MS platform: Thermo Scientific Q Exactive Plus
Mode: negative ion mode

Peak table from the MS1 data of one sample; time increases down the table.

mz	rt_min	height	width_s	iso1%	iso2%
512.3090	6.92	8.9e4	3	23	-
367.1035	6.93	1.9e5	4	21	-
249.0804	6.93	1.1e5	4	-	-
167.0349	6.94	4.0e5	4	9	-
315.0811	6.94	2.0e5	4	14	-
320.1537	6.94	1.5e5	3	-	-
651.3444	6.94	1.2e5	8	31	-
303.6067	6.94	1.8e5	4	33	-
298.0908	6.94	1.7e5	3	16	-
487.2085	6.94	1.3e5	5	25	-
186.1137	6.94	1.0e5	3	-	-
247.1187	6.94	9.3e4	3	-	-
201.1133	6.95	5.8e5	3	10	-
529.2503	6.95	1.0e5	7	28	-
246.0750	6.96	2.0e5	13	25	-
261.1345	6.96	1.8e5	3	14	-
358.1985	6.96	1.3e5	3	13	-
89.0244	6.97	9.4e5	29	-	-
456.2174	6.97	8.7e4	3	25	-
509.1301	6.97	2.7e5	3	25	-
463.1247	6.98	8.7e4	3	21	-
303.0987	6.98	8.2e4	3	-	-
443.1745	6.99	4.2e5	3	22	-
591.3235	6.99	3.8e5	3	29	6
214.8801	6.99	1.8e5	6	-	-
608.3136	6.99	1.8e5	3	25	-
187.8610	6.99	1.6e5	7	-	-
189.8581	6.99	1.1e5	6	-	-
245.0491	7.00	8.6e4	3	-	-
147.0452	7.01	6.6e5	4	9	-
605.3028	7.01	5.3e5	3	27	6
250.0334	7.01	2.4e5	9	13	-
792.2682	7.01	2.2e5	3	44	15
622.2927	7.01	1.3e5	9	29	-
461.1851	7.04	1.1e5	4	25	-
383.2048	7.05	2.8e5	6	18	-
640.3673	7.05	1.2e5	3	-	-
263.0778	7.05	1.0e5	7	-	-
341.0908	7.07	2.9e5	4	13	-
373.1867	7.07	8.0e4	4	-	-
299.1134	7.07	2.5e5	3	15	-
310.9861	7.07	2.3e5	13	-	-
261.1344	7.07	2.2e5	3	-	-
363.1449	7.07	2.0e5	5	16	-
448.0332	7.07	1.2e5	7	31	17
225.1132	7.07	1.1e5	4	-	-
610.3200	7.07	9.1e4	3	-	-
264.0877	7.08	3.8e5	3	11	-
431.0433	7.08	3.4e5	4	20	12
106.0422	7.08	3.3e5	3	10	-
165.2799	7.08	2.1e5	3	-	-
187.0376	7.08	2.0e5	6	12	-
183.0664	7.08	2.0e5	4	-	-
221.0853	7.08	1.9e5	4	-	-
164.8300	7.08	1.5e5	4	-	-
439.0512	7.08	1.4e5	4	20	-
267.0510	7.08	1.4e5	3	-	-
250.0721	7.08	1.3e5	6	-	-
446.1125	7.08	1.2e5	3	-	-
573.0829	7.08	1.2e5	3	-	-
223.0145	7.08	1.1e5	8	-	-
249.0803	7.08	1.1e5	4	-	-
476.0412	7.08	9.8e4	5	42	-
93.0344	7.08	9.8e4	3	-	-
405.2142	7.08	9.6e4	3	-	-
421.0884	7.08	9.0e4	8	-	-
419.1346	7.08	8.8e4	4	-	-
551.1009	7.10	3.2e5	3	32	29
84.0090	7.10	1.8e5	6	-	-
318.9938	7.10	1.3e5	8	-	-
351.9890	7.10	1.1e5	6	-	-
201.0325	7.10	1.1e5	4	-	-
329.1034	7.10	8.5e4	3	-	-
596.0987	7.10	8.3e4	4	49	-
379.0670	7.11	4.3e5	4	20	-
442.0628	7.11	1.2e5	3	21	-
355.9837	7.11	1.1e5	13	24	-
146.9660	7.11	5.6e5	15	-	-
695.3705	7.12	1.1e5	8	29	-
112.9856	7.13	8.9e5	125	-	-
283.1552	7.13	6.1e5	5	15	-
346.1508	7.13	3.3e5	4	-	-
311.1404	7.13	1.0e5	4	18	-
206.0823	7.14	2.8e5	4	11	-
377.1244	7.14	2.4e5	5	21	-
573.2765	7.14	1.0e5	10	-	-
333.0982	7.15	2.9e5	4	19	-
229.1082	7.16	1.2e5	5	12	-
203.1291	7.16	9.4e4	4	-	-
347.1251	7.17	1.2e5	3	21	-
197.0457	7.18	1.2e5	4	10	-
334.1775	7.19	1.5e5	3	17	-
244.0652	7.20	1.5e5	4	13	-
603.1757	7.20	8.5e4	3	29	-
525.3073	7.22	8.2e5	3	30	6
635.3498	7.22	6.2e5	3	31	8
431.2223	7.22	5.3e5	3	23	-
652.3399	7.22	2.1e5	3	29	-
288.1278	7.22	1.1e5	3	-	-
542.2976	7.22	1.1e5	3	24	-
487.1250	7.22	1.0e5	3	26	-
243.0589	7.22	9.0e4	3	21	-
146.9661	7.22	5.2e5	3	-	-
112.9857	7.24	8.6e5	15	-	-
649.3293	7.24	4.5e5	4	30	8
253.0721	7.24	4.3e5	3	-	-
389.1246	7.24	2.4e5	3	24	-
666.3195	7.24	8.6e4	4	26	-
342.2401	7.24	9.6e4	3	21	-
468.2467	7.25	6.3e5	3	24	4
531.2426	7.25	1.5e5	4	24	-
218.0861	7.26	2.3e5	4	10	5
186.1138	7.26	1.6e5	3	9	-
275.0929	7.27	2.9e5	4	15	-
273.1348	7.29	1.4e5	3	14	-
301.0721	7.29	1.4e5	3	16	-
362.1647	7.29	1.1e5	3	20	-
245.0934	7.30	6.9e5	3	13	-
598.3574	7.30	1.1e5	3	30	-
255.1242	7.30	1.1e5	3	11	-
289.0833	7.30	9.6e4	3	-	-
223.0615	7.31	2.8e5	4	11	-
427.2339	7.31	8.7e4	3	26	-
246.0753	7.32	4.3e5	9	22	-
305.1510	7.32	3.7e5	3	15	-
171.0665	7.32	1.9e5	4	6	-
244.1194	7.33	1.2e5	3	12	-
379.1403	7.34	9.1e4	3	15	-
361.2237	7.34	1.4e5	13	22	-
248.0932	7.37	1.2e5	4	14	-
323.0677	7.37	1.0e5	3	19	-
617.3029	7.37	8.5e4	9	-	-
389.1518	7.37	1.6e5	9	9	-
364.1883	7.37	9.4e4	3	17	-
509.2033	7.38	2.5e5	3	27	6
572.1991	7.38	9.1e4	3	32	-
702.1530	7.40	2.3e5	3	29	8
316.1670	7.40	1.8e5	4	16	-
339.0726	7.40	1.2e5	3	14	-
331.1403	7.40	9.8e4	3	14	-
369.0831	7.40	9.7e4	3	20	-
696.3664	7.43	2.0e5	3	34	10
693.3555	7.44	4.8e5	4	32	8
195.0301	7.44	9.5e4	4	9	-
146.9661	7.46	4.5e5	9	-	-
540.3046	7.46	1.3e5	3	31	-
334.1776	7.46	8.3e4	3	16	-
333.0620	7.46	3.1e5	3	15	-
391.1403	7.46	1.5e5	3	22	-
287.1504	7.46	8.4e4	3	16	-
384.1967	7.47	1.3e5	3	18	-
272.0545	7.48	1.9e5	4	14	-
289.0446	7.48	1.2e5	4	11	-
163.0403	7.50	2.6e5	4	9	-
262.1122	7.50	1.4e5	3	14	-
146.9661	7.52	4.5e5	4	-	-
601.3575	7.53	9.3e4	3	27	-
315.1454	7.53	2.1e5	3	15	22
425.0917	7.53	1.9e5	3	22	-
537.1984	7.53	1.5e5	3	32	-
245.0935	7.54	9.8e4	4	-	-
647.3500	7.55	8.3e5	3	30	7
203.1292	7.55	3.2e5	3	10	-
305.1511	7.56	4.6e5	4	15	-
317.1147	7.56	2.3e5	3	17	-
267.0514	7.56	1.7e5	3	11	-
382.1334	7.57	1.4e5	4	19	-
479.1926	7.57	9.4e4	3	26	-
361.1410	7.58	1.1e5	4	22	-
146.9661	7.59	4.6e5	5	-	-
193.0509	7.59	3.0e5	4	10	-
286.1664	7.59	1.6e5	3	14	-
664.1712	7.59	1.4e5	3	30	-
273.1713	7.60	1.8e5	3	16	-
296.6175	7.60	1.4e5	7	25	-
241.1086	7.60	9.5e4	3	13	-
740.3930	7.61	2.0e5	3	32	8
255.1243	7.62	8.7e4	3	16	-
737.3822	7.63	4.4e5	6	37	8
389.1519	7.65	9.1e5	4	38	-
500.2192	7.65	1.1e5	4	23	-
447.2065	7.66	3.0e5	3	25	4
385.1697	7.66	1.0e5	3	20	-
311.0567	7.67	1.1e5	4	16	-
146.9662	7.68	4.7e5	4	-	-
427.2342	7.68	4.1e5	3	24	-
444.2243	7.68	1.1e5	3	22	-
178.0335	7.69	8.9e4	4	-	-
297.0984	7.70	4.1e5	4	16	-
262.1123	7.70	1.4e5	3	12	-
636.3733	7.71	1.3e5	3	38	-
455.1692	7.71	8.1e4	3	21	-
691.3764	7.74	7.8e5	3	33	8
335.1618	7.74	6.3e5	4	19	2
324.1206	7.74	3.0e5	3	13	-
303.1354	7.74	1.0e5	9	-	-
259.1455	7.74	9.7e4	4	19	-
269.1763	7.75	1.1e5	4	18	-
245.1398	7.75	9.9e4	3	-	-
229.1084	7.75	8.3e4	4	-	-
249.0805	7.77	4.7e5	4	11	-
530.2798	7.77	2.8e5	3	33	-
160.0406	7.78	1.2e5	4	-	-
261.0625	7.78	1.1e5	8	28	-
784.4417	7.79	1.7e5	3	36	10
515.0813	7.79	8.7e4	3	25	-
514.2849	7.79	8.2e4	3	34	-
510.0894	7.80	6.3e5	3	21	5
451.1039	7.80	1.2e5	4	25	-
532.1102	7.80	9.5e4	3	29	-
146.9661	7.82	5.0e5	10	-	-
781.4308	7.82	3.8e5	6	36	11
287.6121	7.83	1.4e5	7	27	-
422.1760	7.84	2.3e5	3	22	-
333.1461	7.84	8.5e4	3	-	-
262.0723	7.86	5.3e5	3	12	-
343.1401	7.86	2.2e5	4	18	27
319.1303	7.86	2.0e5	6	19	-
324.1205	7.86	1.2e5	3	15	-
503.2801	7.86	1.7e5	4	30	-
239.1292	7.87	9.0e4	4	13	-
367.2129	7.88	8.1e4	3	20	-
249.0805	7.89	5.2e5	3	10	5
146.9661	7.89	4.7e5	5	-	-
530.2798	7.89	2.5e5	3	28	4
445.1906	7.90	2.5e5	4	27	-
381.1017	7.91	9.0e5	3	19	4
271.1919	7.91	6.2e5	3	15	-
289.1660	7.91	5.2e5	3	14	-
209.0458	7.91	2.0e5	4	-	-
296.6173	7.91	1.2e5	9	32	-
735.4025	7.92	6.3e5	4	37	9
447.2062	7.92	4.8e5	3	22	-
231.1241	7.92	2.6e5	3	11	-
593.1519	7.92	1.3e5	4	28	-
567.3150	7.94	4.2e5	3	31	6
305.1509	7.94	1.7e5	3	14	-
630.3108	7.94	9.1e4	3	37	-
197.1185	7.95	4.4e5	4	11	-
245.5650	7.95	3.8e5	10	24	-
828.4689	7.95	2.0e5	4	42	12
304.1040	7.95	1.5e5	4	15	-
263.0903	7.95	1.5e5	4	11	-
90.1641	7.95	8.2e4	4	-	-
422.1758	7.96	2.1e5	3	23	-
551.2140	7.97	4.1e5	3	32	6
359.1142	7.97	1.1e5	3	22	-
146.9661	7.99	4.9e5	4	-	-
825.4586	7.99	3.6e5	6	36	12
317.1147	7.99	1.9e5	8	18	-
379.0608	8.02	8.0e4	3	17	-
437.0917	8.03	1.5e5	3	22	-
238.0725	8.03	9.6e4	3	-	-
237.0624	8.04	6.2e5	4	5	6
300.0581	8.04	1.1e5	4	-	-
335.0348	8.06	4.6e5	4	15	4
197.0822	8.06	3.3e5	4	10	-
229.1449	8.06	2.4e5	4	13	-
345.1559	8.06	1.0e5	4	-	-
329.0705	8.06	9.2e4	4	16	-
167.0716	8.06	4.7e5	4	9	-
341.1246	8.06	4.7e5	3	18	-
423.0761	8.06	3.1e5	3	21	-
415.1363	8.06	1.7e5	4	19	-
275.1869	8.06	1.7e5	3	13	-
146.9662	8.08	5.2e5	5	-	-
387.1302	8.08	1.2e5	4	22	-
779.4517	8.09	5.0e5	3	39	11
872.5226	8.10	1.7e5	3	46	12
279.1242	8.11	1.6e5	4	16	-
146.9661	8.12	5.3e5	4	-	-
445.1907	8.12	4.3e5	3	23	-
157.0872	8.12	2.6e5	4	8	-
145.0872	8.13	5.2e5	4	7	-
359.1253	8.13	3.1e5	4	21	-
869.5112	8.14	3.3e5	6	39	11
389.1520	8.14	1.3e5	6	40	-
325.1660	8.14	1.0e5	3	21	-
319.1303	8.16	3.1e5	4	17	-
389.0916	8.16	2.7e5	4	17	-
637.2840	8.16	1.1e5	5	30	-
433.2377	8.16	8.5e4	3	25	-
279.0911	8.16	8.4e4	4	-	-
592.2262	8.17	3.5e5	5	29	6
296.6079	8.17	2.6e5	5	44	-
393.0833	8.17	1.6e5	4	17	-
306.1384	8.17	1.1e5	6	14	-
146.9661	8.20	5.1e5	5	-	-
482.2626	8.21	1.1e5	3	23	-
301.1661	8.21	8.1e4	3	18	-
287.6122	8.22	2.0e5	12	29	-
823.4792	8.23	4.8e5	3	39	12
296.6174	8.23	3.0e5	6	33	-
209.0798	8.23	2.0e5	3	9	-
506.1529	8.23	1.4e5	9	-	-
125.0973	8.23	8.3e4	3	-	-
252.5730	8.24	8.5e5	9	23	-
358.1698	8.24	9.8e4	3	24	-
916.5513	8.25	1.8e5	3	40	14
254.0729	8.25	9.1e4	25	27	-
303.1354	8.26	4.8e5	5	17	2
173.0822	8.26	1.2e5	4	-	-
487.2377	8.26	9.1e4	2	26	-
335.1617	8.27	6.7e5	3	20	3
259.1455	8.27	1.4e5	4	15	-
605.2989	8.27	1.1e5	4	35	-
461.1856	8.28	6.8e5	3	22	3
477.2644	8.28	1.3e5	3	23	-
230.0893	8.28	8.7e4	3	25	-
477.1044	8.29	3.9e5	3	21	4
913.5403	8.29	2.7e5	6	45	16
146.9662	8.30	5.5e5	4	-	-
529.3389	8.30	1.8e5	6	34	7
273.1713	8.31	4.9e5	3	14	-
437.0917	8.32	3.7e5	3	20	-
431.2115	8.32	2.1e5	3	25	-
239.1294	8.32	1.0e5	4	-	-
473.2775	8.33	3.5e5	5	27	5
203.1293	8.33	2.2e5	3	12	-
355.1041	8.33	2.0e5	5	16	-
503.2805	8.33	1.3e5	3	27	-
513.2348	8.33	9.3e4	3	28	21
245.1398	8.34	4.9e5	3	11	-
315.1358	8.35	1.4e5	4	-	-
385.1510	8.36	4.1e5	3	19	-
238.0780	8.36	1.7e5	18	26	-
269.0461	8.36	1.3e5	3	13	-
423.0763	8.36	1.1e5	3	20	-
253.0651	8.37	3.0e5	11	22	-
317.1148	8.37	1.2e5	3	18	-
867.5318	8.38	3.8e5	3	43	13
431.1564	8.39	2.1e5	3	19	-
960.5616	8.39	1.6e5	3	45	12
146.9662	8.40	5.4e5	8	-	-
316.1354	8.41	2.1e5	28	-	-
306.1199	8.41	1.2e5	6	15	-
265.1061	8.41	9.8e4	5	-	-
209.0952	8.42	3.4e5	6	8	-
197.0823	8.42	8.4e4	4	-	-
957.5507	8.43	2.4e5	6	-	-
343.2131	8.43	1.7e5	25	20	-
417.1594	8.44	6.1e5	3	20	3
393.0834	8.44	8.8e4	4	18	-
486.2538	8.45	1.1e5	4	28	-
445.1359	8.45	9.5e4	4	22	-
287.0566	8.45	9.4e4	4	15	-
137.0246	8.46	6.5e5	4	7	-
501.2646	8.46	2.2e5	3	27	-
93.0346	8.46	9.5e4	4	-	-
146.9661	8.47	6.1e5	4	-	-
958.5543	8.48	1.1e5	6	-	-
236.0391	8.49	2.5e5	3	11	5
280.0289	8.49	1.2e5	3	13	-
273.1712	8.51	2.3e5	8	-	-
401.2185	8.51	8.6e4	4	20	-
911.5607	8.51	2.9e5	3	45	13
414.1233	8.52	1.3e5	3	18	-
1004.5898	8.52	1.1e5	4	48	15
578.2470	8.53	3.1e5	7	31	7
214.8804	8.53	2.6e5	113	-	-
429.1958	8.53	1.3e5	4	24	-
241.8994	8.53	1.2e5	104	-	-
274.6044	8.53	9.4e4	14	28	-
216.8773	8.53	8.4e4	111	-	-
514.2852	8.53	8.0e4	10	-	-
349.0029	8.54	2.9e5	4	15	-
289.6181	8.54	1.9e5	6	36	-
231.1242	8.55	1.0e5	3	13	-
269.1764	8.56	1.3e5	4	17	-
461.1859	8.56	1.3e5	3	20	-
445.1908	8.57	3.9e5	3	24	-
1001.5789	8.57	2.3e5	7	47	16
461.1098	8.57	1.5e5	3	26	-
459.1702	8.58	2.3e5	3	21	-
255.0880	8.58	1.3e5	3	13	-
229.0816	8.58	9.3e4	3	27	-
530.2802	8.60	3.2e5	3	30	-
431.2116	8.60	8.6e4	3	-	-
429.1771	8.61	3.6e5	3	22	-
523.2191	8.61	2.3e5	3	27	-
399.1301	8.61	1.9e5	4	17	13
491.1201	8.61	1.8e5	3	23	-
466.2352	8.61	1.1e5	3	25	-
146.9662	8.62	5.7e5	7	-	-
583.2952	8.63	1.0e5	4	33	-
443.1750	8.64	5.6e5	3	25	-
475.1827	8.64	3.8e5	4	21	-
955.5714	8.64	2.6e5	3	46	16
387.1853	8.64	1.0e5	3	-	-
1048.6177	8.64	9.7e4	3	48	-
146.9662	8.65	5.9e5	3	-	-
439.0711	8.65	9.2e4	5	25	-
255.1145	8.67	9.2e5	3	15	-
343.0863	8.67	6.8e5	4	15	5
267.1607	8.67	6.6e5	4	16	-
153.0924	8.67	5.0e5	3	9	-
701.3704	8.67	1.4e5	4	42	-
254.0730	8.67	1.4e5	17	-	-
299.1043	8.67	8.9e4	3	-	-
729.3285	8.68	5.6e5	3	36	10
